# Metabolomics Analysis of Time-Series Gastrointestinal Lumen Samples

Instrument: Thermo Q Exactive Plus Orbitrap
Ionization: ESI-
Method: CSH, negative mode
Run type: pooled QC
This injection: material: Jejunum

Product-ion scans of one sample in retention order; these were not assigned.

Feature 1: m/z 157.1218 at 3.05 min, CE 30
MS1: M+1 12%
-----
    {73.8940, 1.2}
    {92.0489, 1.5}
    {93.0523, 2.9}
    {96.9744, 2.8}
    {98.9374, 5.2}
    {113.9245, 22.9}
    {157.1218, 100.0}
-----

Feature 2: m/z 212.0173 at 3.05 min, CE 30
-----
    {92.0489, 33.0}
    {134.0264, 5.1}
    {136.0421, 25.8}
    {140.9999, 34.9}
    {146.0958, 50.0}
    {148.1115, 100.0}
    {156.0107, 22.0}
    {212.0135, 7.2}
-----

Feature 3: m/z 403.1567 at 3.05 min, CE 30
-----
    {144.0831, 65.1}
    {203.0674, 100.0}
    {228.8040, 78.9}
    {352.2106, 68.4}
-----

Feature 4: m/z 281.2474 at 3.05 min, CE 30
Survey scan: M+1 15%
-----
    {70.3099, 1.2}
    {281.2473, 100.0}
-----

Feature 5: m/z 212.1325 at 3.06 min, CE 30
-----
    {92.0489, 33.2}
    {134.0266, 5.6}
    {136.0421, 24.9}
    {140.9997, 34.4}
    {146.0959, 52.6}
    {148.1116, 100.0}
    {156.0107, 23.9}
    {212.1363, 8.2}
-----

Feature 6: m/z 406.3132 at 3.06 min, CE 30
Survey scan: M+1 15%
-----
    {93.0751, 93.5}
    {304.1971, 93.8}
    {361.1436, 94.3}
    {396.3957, 100.0}
-----

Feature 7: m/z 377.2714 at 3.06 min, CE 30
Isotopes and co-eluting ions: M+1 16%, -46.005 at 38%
-----
    {88.6166, 64.9}
    {100.3036, 55.7}
    {119.6926, 63.7}
    {174.3297, 61.5}
    {201.2245, 96.0}
    {225.4064, 67.8}
    {228.5098, 62.3}
    {281.2457, 100.0}
    {354.4876, 64.5}
-----

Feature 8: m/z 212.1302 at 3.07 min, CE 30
-----
    {92.0489, 31.5}
    {134.0260, 5.8}
    {136.0420, 25.7}
    {140.9998, 38.4}
    {146.0958, 52.2}
    {148.1116, 100.0}
    {156.0109, 23.5}
-----

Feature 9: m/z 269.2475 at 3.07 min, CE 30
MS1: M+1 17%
-----
    {197.7527, 1.1}
    {269.2474, 100.0}
-----

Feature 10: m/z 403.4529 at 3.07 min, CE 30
-----
    {86.0804, 91.2}
    {103.5646, 93.8}
    {108.6579, 85.4}
    {125.8375, 88.1}
    {165.6435, 97.4}
    {251.5569, 100.0}
-----

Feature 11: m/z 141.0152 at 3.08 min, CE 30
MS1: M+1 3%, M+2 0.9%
-----
    {92.0312, 81.2}
    {93.8453, 88.7}
    {94.1289, 84.2}
    {103.4947, 78.1}
    {136.3645, 88.0}
    {141.0186, 100.0}
-----

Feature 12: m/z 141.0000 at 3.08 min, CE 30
-----
    {77.7372, 78.8}
    {116.5931, 100.0}
    {138.9539, 92.7}
    {141.0004, 85.3}
-----

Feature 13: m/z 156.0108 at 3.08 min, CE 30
-----
    {78.9717, 3.6}
    {92.0489, 44.6}
    {156.0108, 100.0}
-----

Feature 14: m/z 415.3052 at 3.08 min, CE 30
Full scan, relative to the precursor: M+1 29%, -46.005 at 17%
-----
    {180.9383, 9.3}
    {209.9371, 10.4}
    {251.0857, 12.7}
    {314.8736, 100.0}
    {332.8847, 25.3}
    {370.8324, 11.8}
    {378.8663, 51.6}
-----

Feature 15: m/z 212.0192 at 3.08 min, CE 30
-----
    {92.0489, 33.2}
    {134.0262, 5.4}
    {136.0419, 25.6}
    {140.9998, 35.3}
    {146.0959, 49.4}
    {148.1115, 100.0}
    {156.0110, 23.5}
    {197.9689, 6.6}
-----

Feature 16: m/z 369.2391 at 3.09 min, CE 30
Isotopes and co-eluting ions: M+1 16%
-----
    {83.0485, 52.4}
    {99.0071, 100.0}
    {199.1950, 16.1}
-----

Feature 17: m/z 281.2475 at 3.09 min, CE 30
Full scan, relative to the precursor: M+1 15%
-----
    {70.3100, 1.3}
    {281.2474, 100.0}
-----

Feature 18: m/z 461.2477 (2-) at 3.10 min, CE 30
-----
    {78.9574, 6.2}
    {152.9942, 100.0}
    {279.2318, 97.3}
    {280.2352, 9.4}
    {461.2478, 4.5}
-----

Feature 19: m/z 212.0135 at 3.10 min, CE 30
-----
    {92.0490, 30.3}
    {134.0261, 7.5}
    {136.0422, 24.0}
    {140.9998, 31.3}
    {146.0958, 44.4}
    {148.1115, 100.0}
    {156.0108, 24.2}
    {212.0133, 7.1}
-----

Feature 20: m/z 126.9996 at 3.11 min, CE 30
-----
    {92.9844, 96.7}
    {110.0267, 89.6}
    {113.9533, 100.0}
    {124.0708, 88.9}
-----

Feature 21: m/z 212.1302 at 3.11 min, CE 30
-----
    {92.0489, 35.7}
    {134.0264, 5.0}
    {136.0420, 24.3}
    {140.9998, 38.1}
    {146.0958, 52.1}
    {148.1116, 100.0}
    {156.0110, 24.3}
-----

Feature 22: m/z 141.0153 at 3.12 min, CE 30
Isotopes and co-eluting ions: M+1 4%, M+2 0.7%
-----
    {131.1112, 100.0}
    {136.5080, 93.9}
-----

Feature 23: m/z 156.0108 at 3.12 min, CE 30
-----
    {78.9718, 3.7}
    {79.9795, 3.6}
    {92.0489, 47.0}
    {156.0109, 100.0}
-----

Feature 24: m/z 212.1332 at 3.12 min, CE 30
-----
    {92.0490, 30.1}
    {134.0265, 7.0}
    {136.0422, 23.7}
    {140.9999, 29.3}
    {146.0959, 45.7}
    {148.1116, 100.0}
    {156.0110, 23.2}
-----

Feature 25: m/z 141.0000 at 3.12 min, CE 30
-----
    {70.1142, 89.6}
    {101.1808, 100.0}
-----

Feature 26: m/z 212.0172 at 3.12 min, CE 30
-----
    {92.0489, 34.3}
    {134.0263, 5.5}
    {136.0419, 21.0}
    {140.9998, 30.5}
    {146.0959, 46.3}
    {148.1115, 100.0}
    {156.0108, 19.8}
-----

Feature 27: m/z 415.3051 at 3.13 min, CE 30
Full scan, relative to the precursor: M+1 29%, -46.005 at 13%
-----
    {74.8903, 8.9}
    {129.9394, 9.2}
    {203.0708, 14.0}
    {279.2317, 12.5}
    {314.8713, 100.0}
    {332.8844, 17.8}
    {354.8638, 16.4}
    {378.8638, 21.4}
-----

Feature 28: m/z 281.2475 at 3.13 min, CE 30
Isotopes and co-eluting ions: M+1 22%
-----
    {70.3101, 1.1}
    {281.2474, 100.0}
-----

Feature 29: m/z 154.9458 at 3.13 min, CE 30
-----
    {72.9915, 0.8}
    {91.0602, 0.7}
    {138.0034, 0.6}
    {154.9457, 100.0}
-----

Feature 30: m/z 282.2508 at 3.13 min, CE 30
-----
    {120.8865, 1.1}
    {126.0501, 1.1}
    {133.9156, 1.1}
    {190.7835, 1.3}
    {282.2507, 100.0}
-----

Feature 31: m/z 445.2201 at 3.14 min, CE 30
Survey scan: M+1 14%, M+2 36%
-----
    {118.8896, 48.3}
    {121.8994, 59.2}
    {203.0719, 66.4}
    {264.9493, 57.7}
    {313.2567, 100.0}
    {331.2661, 91.4}
-----

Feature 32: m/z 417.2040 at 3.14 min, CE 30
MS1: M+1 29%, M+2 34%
-----
    {75.6855, 69.6}
    {77.4676, 70.0}
    {314.8717, 100.0}
    {321.9066, 79.0}
-----

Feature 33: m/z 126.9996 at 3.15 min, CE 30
-----
    {116.6135, 100.0}
-----

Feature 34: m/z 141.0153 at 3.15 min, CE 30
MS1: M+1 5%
-----
    {92.6155, 100.0}
-----

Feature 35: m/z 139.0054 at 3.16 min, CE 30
-----
    {96.9585, 100.0}
    {139.0053, 28.8}
-----

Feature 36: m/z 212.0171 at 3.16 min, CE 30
-----
    {92.0489, 31.3}
    {134.0262, 5.2}
    {136.0422, 22.8}
    {140.9999, 32.1}
    {146.0959, 47.3}
    {148.1116, 100.0}
    {156.0111, 22.4}
-----

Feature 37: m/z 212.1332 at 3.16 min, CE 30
-----
    {92.0489, 36.4}
    {134.0265, 7.5}
    {136.0420, 24.2}
    {140.9999, 34.7}
    {146.0959, 52.5}
    {148.1115, 100.0}
    {156.0108, 25.5}
    {212.1343, 8.0}
-----

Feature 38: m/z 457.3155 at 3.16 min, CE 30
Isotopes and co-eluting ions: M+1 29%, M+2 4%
-----
    {102.9838, 23.8}
    {154.9460, 35.6}
    {172.9569, 36.0}
    {201.2399, 25.9}
    {250.8881, 18.1}
    {357.6747, 19.4}
    {357.9363, 19.2}
    {384.7222, 19.2}
    {392.8503, 100.0}
    {393.8499, 23.5}
-----

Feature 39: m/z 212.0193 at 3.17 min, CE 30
-----
    {92.0490, 31.9}
    {134.0265, 5.3}
    {136.0422, 22.7}
    {140.9999, 38.8}
    {146.0959, 50.8}
    {148.1116, 100.0}
    {156.0107, 25.3}
-----

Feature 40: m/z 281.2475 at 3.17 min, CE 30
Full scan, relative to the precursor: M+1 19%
-----
    {70.3099, 1.2}
    {281.2474, 100.0}
-----

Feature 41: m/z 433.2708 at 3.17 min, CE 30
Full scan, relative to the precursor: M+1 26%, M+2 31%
-----
    {196.9803, 100.0}
    {243.4019, 11.6}
    {283.2632, 70.3}
-----

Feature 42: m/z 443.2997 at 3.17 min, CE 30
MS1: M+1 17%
-----
    {85.9425, 66.5}
    {99.0098, 61.3}
    {130.9769, 69.5}
    {383.2225, 100.0}
-----

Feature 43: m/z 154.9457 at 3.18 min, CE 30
-----
    {76.9689, 1.3}
    {83.0321, 1.2}
    {144.9373, 1.1}
    {154.9457, 100.0}
-----

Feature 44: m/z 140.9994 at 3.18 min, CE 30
-----
    {72.2515, 93.5}
    {93.3047, 93.9}
    {94.5688, 82.6}
    {98.9548, 100.0}
    {117.9812, 94.4}
-----

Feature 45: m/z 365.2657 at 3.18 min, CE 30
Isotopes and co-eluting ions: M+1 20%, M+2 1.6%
-----
    {283.2630, 100.0}
    {365.2657, 18.5}
-----

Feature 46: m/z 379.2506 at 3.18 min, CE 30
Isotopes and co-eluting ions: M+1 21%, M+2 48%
-----
    {283.2630, 100.0}
-----

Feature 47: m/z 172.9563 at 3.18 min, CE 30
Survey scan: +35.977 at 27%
-----
    {154.9457, 100.0}
    {172.9564, 18.9}
-----

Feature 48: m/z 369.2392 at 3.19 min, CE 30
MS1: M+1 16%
-----
    {166.9492, 21.9}
    {276.0150, 21.3}
    {304.1908, 36.7}
    {304.2273, 26.2}
    {323.3306, 100.0}
-----

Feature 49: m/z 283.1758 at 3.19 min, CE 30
-----
    {283.1730, 0.5}
    {283.1861, 0.8}
    {283.2630, 100.0}
    {283.3203, 0.8}
    {283.3364, 0.6}
-----

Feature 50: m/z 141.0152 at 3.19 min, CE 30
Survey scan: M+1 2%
-----
    {80.7019, 79.9}
    {83.8865, 88.9}
    {95.8599, 83.7}
    {106.5229, 83.4}
    {141.0179, 100.0}
-----

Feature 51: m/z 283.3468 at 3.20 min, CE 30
-----
    {70.8138, 100.0}
-----

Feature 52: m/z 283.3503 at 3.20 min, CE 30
-----
    {283.1698, 0.7}
    {283.1862, 0.6}
    {283.2629, 100.0}
    {283.3362, 0.7}
-----

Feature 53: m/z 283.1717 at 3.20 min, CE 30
-----
    {70.8138, 100.0}
-----

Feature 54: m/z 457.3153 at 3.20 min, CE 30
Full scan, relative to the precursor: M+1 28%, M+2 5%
-----
    {109.8617, 4.8}
    {154.9459, 67.3}
    {172.9563, 100.0}
    {283.2624, 10.3}
    {304.2003, 5.3}
    {373.0951, 5.0}
    {403.2983, 4.5}
-----

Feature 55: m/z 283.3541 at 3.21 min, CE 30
-----
    {70.8140, 100.0}
-----

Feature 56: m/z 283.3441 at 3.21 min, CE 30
-----
    {70.8139, 100.0}
-----

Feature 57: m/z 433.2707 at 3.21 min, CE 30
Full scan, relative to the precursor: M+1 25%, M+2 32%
-----
    {84.1205, 14.7}
    {126.9998, 23.3}
    {197.2028, 100.0}
    {240.2412, 16.5}
    {283.2623, 69.9}
    {304.2099, 22.2}
    {326.3927, 15.3}
    {351.2518, 31.2}
-----

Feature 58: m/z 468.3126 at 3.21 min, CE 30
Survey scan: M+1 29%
-----
    {283.2629, 100.0}
-----

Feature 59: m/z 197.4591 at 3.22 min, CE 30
-----
    {82.6516, 88.2}
    {88.4880, 84.9}
    {99.1828, 97.2}
    {166.3088, 100.0}
    {180.9047, 92.1}
-----

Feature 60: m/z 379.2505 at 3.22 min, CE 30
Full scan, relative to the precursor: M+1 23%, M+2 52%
-----
    {283.2630, 100.0}
-----
